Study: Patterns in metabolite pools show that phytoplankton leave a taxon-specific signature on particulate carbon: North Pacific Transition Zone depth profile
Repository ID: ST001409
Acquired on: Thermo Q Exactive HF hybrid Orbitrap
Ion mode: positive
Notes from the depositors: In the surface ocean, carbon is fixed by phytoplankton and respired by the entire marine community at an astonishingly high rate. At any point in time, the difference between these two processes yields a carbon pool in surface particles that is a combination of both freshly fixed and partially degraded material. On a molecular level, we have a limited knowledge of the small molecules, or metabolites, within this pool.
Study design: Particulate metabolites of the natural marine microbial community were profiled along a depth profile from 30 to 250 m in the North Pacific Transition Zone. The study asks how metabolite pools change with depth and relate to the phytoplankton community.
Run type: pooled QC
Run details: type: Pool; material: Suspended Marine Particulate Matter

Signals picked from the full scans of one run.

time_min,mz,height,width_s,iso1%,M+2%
8.99,309.041,3.9e4,39,-,-
8.99,152.118,3.7e4,50,-,-
8.99,405.200,3.4e4,7,-,-
8.99,64.065,3.1e4,42,-,-
9.01,277.088,8.5e4,32,-,-
9.01,199.042,6.9e4,22,-,-
9.01,143.067,6.7e4,20,-,-
9.01,416.987,3.8e4,7,-,-
9.01,143.154,3.6e4,7,-,-
9.01,223.116,3.6e4,27,-,-
9.01,176.093,3.5e4,10,-,-
9.01,468.999,3.5e4,5,-,-
9.01,161.096,3.4e4,85,-,-
9.01,169.072,3.1e4,13,-,-
9.01,126.055,3.1e4,24,-,-
9.01,204.159,2.9e4,5,-,-
9.02,142.052,1.1e5,56,-,-
9.02,257.186,5.5e4,25,-,-
9.02,357.098,5.1e4,20,-,-
9.04,373.094,1.7e5,18,-,-
9.04,327.158,1.6e5,9,-,-
9.04,109.101,5.0e4,110,-,-
9.04,315.158,4.8e4,14,-,-
9.04,229.118,4.6e4,43,-,-
9.04,124.037,4.4e4,37,-,-
9.04,92.071,4.2e4,14,-,-
9.04,210.112,3.8e4,53,-,-
9.04,445.274,3.4e4,19,-,-
9.04,228.069,3.4e4,11,-,-
9.04,176.118,3.2e4,41,-,-
9.04,140.021,2.9e4,16,-,-
9.05,427.104,6.1e4,12,-,-
9.05,173.128,6.0e4,125,-,-
9.05,124.112,4.8e4,116,-,-
9.05,102.075,3.6e4,7,-,-
9.05,159.121,3.2e4,6,-,-
9.05,154.061,3.1e4,5,-,-
9.05,184.133,3.1e4,21,-,-
9.05,117.068,3.1e4,8,-,-
9.05,84.012,3.0e4,8,-,-
9.07,179.054,9.3e4,46,-,-
9.07,159.076,3.3e4,10,-,-
9.07,232.137,2.9e4,8,-,-
9.08,196.097,8.5e4,15,-,-
9.08,76.103,6.5e4,13,-,-
9.08,334.202,5.5e4,9,-,-
9.08,145.097,5.5e4,23,-,-
9.08,181.108,5.4e4,61,-,-
9.08,313.044,4.9e4,28,-,-
9.08,256.263,3.4e4,54,-,-
9.08,130.106,3.2e4,25,-,-
9.08,120.095,3.0e4,9,-,-
9.10,201.039,6.2e4,33,-,-
9.10,132.077,4.2e4,44,-,-
9.10,142.054,4.1e4,41,-,-
9.10,220.133,2.9e4,14,-,-
9.11,146.117,8.3e4,16,-,-
9.13,331.094,4.6e4,17,-,-
9.13,279.019,3.7e4,55,-,-
9.13,192.123,3.6e4,14,-,-
9.13,149.071,3.6e4,19,-,-
9.13,336.326,2.9e4,12,-,-
9.14,190.050,4.6e4,88,-,-
9.14,168.044,4.4e4,99,-,-
9.14,95.546,2.9e4,16,-,-
9.16,313.065,6.9e4,45,-,-
9.16,89.035,6.0e4,57,-,-
9.16,251.984,4.7e4,40,-,-
9.16,295.117,4.6e4,16,-,-
9.16,85.051,4.4e4,77,-,-
9.16,328.624,4.1e4,16,-,-
9.16,192.138,3.4e4,19,-,-
9.16,235.081,3.3e4,28,-,-
9.16,292.023,3.3e4,20,-,-
9.16,230.150,3.3e4,20,-,-
9.16,177.055,3.1e4,13,-,-
9.16,272.091,3.0e4,22,-,-
9.16,284.295,3.0e4,7,-,-
9.16,218.129,3.0e4,7,-,-
9.16,177.077,3.0e4,13,-,-
9.17,339.345,1.1e5,117,-,-
9.17,144.085,1.0e5,14,-,-
9.17,198.997,6.1e4,32,-,-
9.17,136.062,3.5e4,43,-,-
9.17,256.165,3.2e4,12,-,-
9.19,270.148,4.1e4,47,-,-
9.19,242.021,3.8e4,29,-,-
9.19,172.097,3.6e4,19,-,-
9.20,284.099,4.3e4,11,-,-
9.20,100.051,3.9e4,36,-,-
9.20,115.087,2.8e4,10,-,-
9.22,141.102,4.6e4,88,-,-
9.24,156.102,7.3e4,15,-,-
9.25,186.113,8.5e4,17,-,-
9.25,161.033,6.7e4,54,-,-
9.25,121.040,3.6e4,14,-,-
9.25,241.004,3.6e4,30,-,-
9.25,227.486,3.4e4,23,-,-
9.25,135.102,3.1e4,33,-,-
9.25,172.153,3.0e4,8,-,-
9.27,160.133,1.2e5,12,-,-
9.27,240.023,6.8e4,33,-,-
9.27,198.965,5.1e4,34,-,-
9.27,189.123,3.8e4,21,-,-
9.27,93.045,3.8e4,39,-,-
9.28,200.994,3.3e4,15,-,-
9.30,198.089,1.5e5,16,-,-
9.31,228.069,2.9e4,12,-,-
9.34,82.066,2.8e4,26,-,-
9.36,323.044,1.1e5,50,-,-
9.36,274.274,3.1e4,21,-,-
9.36,144.077,2.9e4,22,-,-
9.37,311.068,1.2e5,40,23,-
9.37,199.181,5.0e4,112,-,-
9.37,247.101,4.4e4,16,-,-
9.37,117.102,4.0e4,12,-,-
9.37,161.092,3.4e4,52,-,-
9.39,303.155,1.3e5,15,-,-
9.39,152.074,5.7e4,15,-,-
9.39,103.051,4.3e4,37,-,-
9.39,113.035,4.2e4,65,-,-
9.39,126.091,4.0e4,46,-,-
9.39,163.030,3.3e4,28,-,-
9.39,226.108,2.9e4,8,-,-
9.42,302.138,2.9e4,28,-,-
9.42,327.038,2.9e4,9,-,-
9.45,214.065,4.5e4,8,-,-
9.46,164.082,5.1e4,12,-,-
9.46,259.987,5.0e4,37,-,-
9.46,259.129,3.5e4,10,-,-
9.48,325.041,9.7e4,40,-,-
9.48,182.094,7.0e4,18,-,-
9.48,176.092,5.3e4,13,-,-
9.48,102.075,3.3e4,20,-,-
9.48,167.118,3.0e4,34,-,-
9.49,287.068,4.3e4,39,-,-
9.49,193.108,3.9e4,18,-,-
9.51,327.200,4.5e4,30,-,-
9.54,148.042,6.3e4,5,-,-
9.54,162.066,4.0e4,14,-,-
9.54,132.214,3.1e4,12,-,-
9.55,131.710,5.6e4,14,-,-
9.55,132.495,5.4e4,14,-,-
9.57,151.042,9.7e4,15,-,-
9.57,137.082,3.1e4,10,-,-
9.58,124.044,1.2e5,33,-,-
9.62,136.076,1.0e5,32,-,-
9.62,91.055,7.2e4,149,-,-
9.62,200.962,5.3e4,76,-,-
9.62,177.113,3.4e4,6,-,-
9.62,115.087,3.3e4,5,-,-
9.62,232.119,3.1e4,8,-,-
9.62,140.118,3.0e4,4,-,-
9.63,190.107,1.6e5,20,-,-
9.63,192.138,6.4e4,38,-,-
9.63,210.112,2.8e4,31,-,-
9.65,172.181,1.7e5,60,-,-
9.65,165.055,6.1e4,19,-,-
9.65,163.133,4.7e4,149,-,-
9.65,161.014,3.8e4,33,-,-
9.65,167.047,3.6e4,24,-,-
9.66,148.043,1.5e5,12,-,-
9.66,177.055,4.0e4,7,-,-
9.66,143.154,3.4e4,36,-,-
9.66,189.123,3.3e4,15,-,-
9.66,293.923,2.8e4,9,-,-
9.71,230.150,3.4e4,18,-,-
9.72,447.691,3.8e4,38,-,-
9.72,184.108,3.5e4,8,-,-
9.74,134.965,5.1e4,8,-,-
9.74,60.056,3.5e4,15,-,-
9.74,211.978,3.3e4,6,-,-
9.75,62.019,7.7e4,5,-,-
9.75,120.066,4.8e4,12,-,-
9.75,95.047,4.2e4,9,-,-
9.75,714.030,3.4e4,22,-,-
9.75,98.985,3.4e4,11,-,-
9.77,155.010,8.6e4,10,-,-
9.77,139.098,4.0e4,41,-,-
9.77,135.101,3.8e4,20,-,-
9.78,73.077,9.9e4,4,-,-
9.78,120.024,7.7e4,13,-,-
9.78,135.085,5.5e4,11,-,-
9.78,394.048,5.0e4,10,-,-
9.78,257.989,4.9e4,66,-,-
9.78,134.901,4.0e4,14,-,-
9.80,656.069,5.8e4,15,-,-
9.80,274.274,4.9e4,5,-,-
9.80,551.561,4.3e4,10,-,-
9.80,290.930,4.0e4,7,-,-
9.80,155.981,3.8e4,14,-,-
9.81,60.081,6.5e4,44,-,-
9.81,82.066,3.3e4,8,-,-
9.83,259.987,3.2e4,15,-,-
9.84,134.117,3.8e4,7,-,-
9.86,213.094,1.7e5,43,-,-
9.86,62.019,9.7e4,6,-,-
9.86,223.063,5.9e4,18,-,-
9.86,225.090,4.8e4,13,-,-
9.86,277.953,4.2e4,44,-,-
9.86,722.016,4.2e4,83,-,-
9.86,65.023,2.9e4,15,-,-
9.87,174.112,8.8e4,22,-,-
9.87,61.011,7.6e4,16,-,-
9.87,716.025,6.7e4,34,-,-
9.87,181.069,4.4e4,13,-,-
9.87,105.045,3.7e4,13,-,-
9.89,182.059,1.6e5,10,-,-
9.89,134.643,1.4e5,14,-,-
9.89,135.454,1.3e5,13,-,-
9.89,127.050,1.3e5,16,-,-
9.89,114.055,1.1e5,18,-,-
9.89,227.483,7.0e4,19,-,-
9.89,168.113,4.7e4,25,-,-
9.89,144.066,4.0e4,18,-,-
9.89,725.049,3.3e4,18,-,-
9.90,73.029,8.4e4,16,-,-
9.90,134.966,7.3e4,6,-,-
9.90,177.113,4.1e4,14,-,-
9.90,106.053,3.2e4,16,-,-
9.92,62.019,7.7e4,5,-,-
9.92,180.077,7.3e4,19,-,-
9.92,154.097,5.3e4,46,-,-
9.92,115.087,4.0e4,8,-,-
9.93,161.092,8.9e4,9,-,-
9.93,130.063,7.7e4,15,-,-
9.93,259.084,6.8e4,6,-,-
9.93,755.096,4.8e4,31,-,-
9.93,181.108,3.5e4,18,-,-
9.93,401.247,3.2e4,12,-,-
9.93,191.093,3.0e4,12,-,-
9.95,271.129,5.6e4,15,-,-
9.95,216.085,3.6e4,5,-,-
9.95,163.075,3.3e4,28,-,-
9.97,87.045,4.9e4,16,-,-
9.97,152.047,3.8e4,24,-,-
9.97,86.072,3.2e4,31,-,-
9.97,180.102,3.1e4,6,-,-
9.98,757.093,4.6e4,38,-,-
9.98,602.016,3.5e4,10,-,-
9.98,175.098,3.2e4,7,-,-
9.98,107.061,3.0e4,18,-,-
10.00,718.021,8.2e4,86,-,-
10.00,145.097,3.1e4,10,-,-
10.01,115.060,4.1e4,9,-,-
10.01,137.107,4.0e4,35,-,-
10.01,122.096,3.6e4,15,-,-
10.01,138.091,3.3e4,7,-,-
10.03,100.040,1.6e5,17,-,-
10.03,144.102,1.0e5,18,-,-
10.03,87.056,4.0e4,23,-,-
10.03,759.090,3.4e4,14,-,-
10.03,158.118,3.1e4,7,-,-
10.04,190.098,3.5e4,9,-,-
10.04,170.118,3.3e4,9,-,-
10.04,152.071,2.9e4,9,-,-
10.06,187.108,4.1e4,14,-,-
10.06,124.076,3.4e4,28,-,-
10.06,292.927,3.3e4,10,-,-
10.07,149.060,3.0e4,16,-,-
10.07,279.159,2.9e4,7,-,-
10.09,153.139,3.8e4,15,-,-
10.09,141.102,2.9e4,15,-,-
10.10,170.048,7.4e4,11,-,-
10.10,240.023,3.9e4,21,-,-
10.10,275.956,3.0e4,23,-,-
10.12,199.181,4.3e4,26,-,-
10.12,185.034,4.1e4,13,-,-
10.14,185.128,3.5e4,5,-,-
10.15,162.103,3.7e4,21,-,-
10.15,327.963,3.2e4,6,-,-
10.17,720.020,8.8e4,67,-,-
10.17,170.058,4.8e4,10,-,-
10.17,871.576,4.6e4,19,-,-
10.17,286.045,4.1e4,6,-,-
10.18,134.118,3.4e4,34,-,-
10.18,361.160,2.8e4,6,-,-
10.21,313.064,3.1e4,10,-,-
10.23,234.077,5.0e4,17,-,-
10.23,439.014,4.4e4,13,-,-
10.23,91.095,3.5e4,16,-,-
10.23,288.933,3.2e4,12,-,-
10.23,877.569,3.0e4,5,-,-
10.23,145.097,2.9e4,11,-,-
10.26,151.042,9.5e4,17,-,-
10.26,108.081,4.0e4,44,-,-
10.26,139.098,3.2e4,25,-,-
10.26,604.564,2.9e4,6,-,-
10.27,165.058,5.1e4,20,-,-
10.27,303.903,3.6e4,26,-,-
10.27,153.102,3.5e4,23,-,-
10.29,149.071,5.3e4,9,-,-
10.29,147.100,5.1e4,22,-,-
10.29,757.093,3.4e4,11,-,-
10.29,164.118,2.9e4,24,-,-
10.30,131.070,9.6e4,8,-,-
10.30,255.107,6.8e4,9,-,-
10.30,249.185,4.8e4,65,-,-
10.30,170.117,3.4e4,8,-,-
10.30,362.555,3.0e4,10,-,-
10.32,159.076,1.6e5,9,-,-
10.32,87.045,4.5e4,11,-,-
10.32,189.123,4.2e4,10,-,-
10.33,115.060,4.7e4,8,-,-
10.33,868.081,4.0e4,9,-,-
10.33,152.118,3.5e4,9,-,-
10.33,134.071,3.0e4,6,-,-
10.35,174.994,2.8e4,18,-,-
10.37,189.076,1.3e5,8,-,-
10.37,303.155,1.3e5,9,-,-
10.37,166.053,8.0e4,12,-,-
10.37,126.078,3.8e4,18,-,-
10.37,755.095,3.8e4,39,-,-
10.37,122.097,3.7e4,11,-,-
10.37,274.274,3.6e4,8,-,-
10.38,764.021,3.2e4,10,-,-
10.38,89.071,3.2e4,6,-,-
10.40,163.079,9.4e4,8,-,-
10.40,112.076,4.1e4,8,-,-
10.40,293.931,3.4e4,8,-,-
10.40,357.511,3.2e4,18,-,-
10.41,242.222,1.5e5,15,-,-
10.41,559.049,4.7e4,15,-,-
10.41,95.048,3.6e4,14,-,-
10.43,82.538,3.7e4,7,-,-
10.43,484.976,3.2e4,16,-,-
10.43,140.118,2.9e4,8,-,-
10.44,158.118,6.4e4,8,-,-
10.44,162.076,4.9e4,9,-,-
10.46,441.010,4.1e4,21,-,-
10.46,167.068,3.5e4,15,-,-
10.46,135.102,3.4e4,28,-,-
10.47,165.132,1.6e5,28,-,-
10.47,105.090,7.3e4,85,-,-
10.47,89.110,4.6e4,6,-,-
10.49,116.107,7.6e4,65,-,-
10.49,196.067,3.9e4,16,-,-
10.49,258.990,3.9e4,31,-,-
10.49,87.056,3.8e4,18,-,-
10.49,207.072,3.0e4,8,-,-
10.50,169.028,5.0e4,29,-,-
10.50,158.154,3.0e4,7,-,-
10.52,102.067,3.0e4,22,-,-
10.53,361.505,3.7e4,17,-,-
10.53,549.563,3.4e4,8,-,-
10.53,126.037,3.0e4,12,-,-
10.55,527.556,6.0e4,28,-,-
10.55,144.102,2.8e4,7,-,-
10.57,523.561,5.3e4,16,-,-
10.57,162.043,3.8e4,10,-,-
10.57,315.542,3.7e4,18,-,-
10.57,657.066,3.5e4,9,-,-
10.58,576.565,4.6e4,18,-,-
10.58,288.289,3.2e4,19,-,-
10.60,156.032,1.6e5,13,-,-
10.60,445.554,5.2e4,26,-,-
10.60,194.070,3.3e4,48,-,-
10.60,186.964,3.0e4,8,-,-
10.61,192.123,1.5e5,12,-,-
10.61,150.112,4.2e4,8,-,-
10.61,133.105,3.9e4,9,-,-
10.61,291.038,3.8e4,26,-,-
10.61,208.133,3.3e4,10,-,-
10.61,100.087,3.1e4,9,-,-
10.63,168.113,3.1e4,22,-,-
10.64,130.123,9.5e4,19,-,-
10.64,115.060,5.6e4,8,-,-
10.64,223.192,5.3e4,13,-,-
10.66,190.107,1.4e5,7,-,-
10.66,880.064,5.7e4,24,-,-
10.66,221.128,4.5e4,14,-,-
10.66,815.078,4.4e4,46,-,-
10.66,275.956,3.4e4,18,-,-
10.66,609.557,3.4e4,7,-,-
10.66,82.066,2.8e4,5,-,-
10.67,505.047,1.2e5,47,-,-
10.67,314.544,9.4e4,46,-,-
10.67,725.049,5.8e4,21,-,-
10.67,228.207,5.3e4,8,-,-
10.67,339.547,3.0e4,9,-,-
10.69,195.069,1.2e5,9,-,-
10.69,143.154,1.1e5,19,-,-
10.69,171.010,3.9e4,11,-,-
10.69,180.113,3.4e4,5,-,-
10.69,93.022,2.9e4,9,-,-
10.70,550.562,1.2e5,39,-,-
10.70,361.505,4.9e4,20,-,-
10.72,135.047,1.7e5,4,-,-
10.72,578.561,1.1e5,21,-,-
10.72,823.066,1.0e5,21,-,-
10.72,452.045,9.3e4,46,-,-
10.72,98.985,4.4e4,7,-,-
10.72,86.072,3.8e4,33,-,-
10.72,111.067,3.4e4,13,-,-
10.72,761.527,3.4e4,12,-,-
10.72,162.102,3.4e4,23,-,-
10.74,877.567,7.0e4,21,-,-
10.74,315.542,6.4e4,15,-,-
10.74,171.994,4.6e4,18,-,-
10.74,484.976,3.9e4,5,-,-
